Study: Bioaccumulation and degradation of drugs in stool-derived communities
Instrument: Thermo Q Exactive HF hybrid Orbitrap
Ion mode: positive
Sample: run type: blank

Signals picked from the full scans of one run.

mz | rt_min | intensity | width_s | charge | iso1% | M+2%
388.8518 | 2.55 | 7.0e4 | 3 | - | - | -
310.9127 | 2.55 | 6.9e4 | 4 | - | - | -
105.1105 | 2.55 | 6.7e4 | 3 | - | - | -
99.0920 | 2.55 | 6.4e4 | 18 | - | - | -
322.8869 | 2.55 | 4.6e4 | 3 | - | - | -
587.5486 | 2.55 | 4.6e4 | 5 | - | - | -
482.8572 | 2.55 | 4.4e4 | 3 | - | - | -
133.0991 | 2.55 | 4.4e4 | 8 | - | - | -
278.9228 | 2.55 | 4.3e4 | 3 | - | - | -
152.1281 | 2.55 | 3.9e4 | 2 | - | - | -
446.8871 | 2.55 | 3.8e4 | 2 | - | - | -
194.0812 | 2.55 | 3.1e4 | 5 | - | - | -
440.8693 | 2.56 | 3.8e5 | 3 | - | - | -
566.8886 | 2.56 | 3.3e5 | 2 | - | - | -
508.8568 | 2.56 | 1.6e5 | 3 | - | - | -
306.8947 | 2.56 | 1.5e5 | 5 | - | - | -
374.8823 | 2.56 | 9.8e4 | 4 | - | - | -
300.9048 | 2.56 | 9.6e4 | 3 | - | - | -
345.8975 | 2.56 | 9.2e4 | 5 | - | - | -
420.8847 | 2.56 | 7.6e4 | 3 | - | - | -
131.0817 | 2.56 | 7.5e4 | 3 | - | - | -
368.8925 | 2.56 | 7.5e4 | 3 | - | - | -
472.9018 | 2.56 | 7.3e4 | 3 | - | - | -
413.8850 | 2.56 | 7.1e4 | 3 | - | - | -
488.8727 | 2.56 | 7.1e4 | 2 | - | - | -
173.0783 | 2.56 | 7.0e4 | 3 | - | - | -
311.9290 | 2.56 | 6.8e4 | 3 | - | - | -
179.1277 | 2.56 | 6.6e4 | 22 | - | - | -
388.3421 | 2.56 | 6.4e4 | 20 | - | - | -
105.0426 | 2.56 | 5.7e4 | 8 | - | - | -
376.8775 | 2.56 | 5.4e4 | 3 | - | - | -
302.8989 | 2.56 | 4.4e4 | 5 | - | - | -
266.1655 | 2.56 | 3.9e4 | 5 | - | - | -
214.1008 | 2.57 | 1.8e5 | 5 | - | - | -
320.8642 | 2.57 | 1.0e5 | 3 | - | - | -
214.0303 | 2.57 | 1.0e5 | 4 | - | - | -
269.9573 | 2.57 | 1.0e5 | 3 | - | - | -
203.0527 | 2.57 | 9.9e4 | 2 | - | - | -
214.1442 | 2.57 | 9.8e4 | 2 | - | - | -
310.8603 | 2.57 | 7.6e4 | 7 | - | - | -
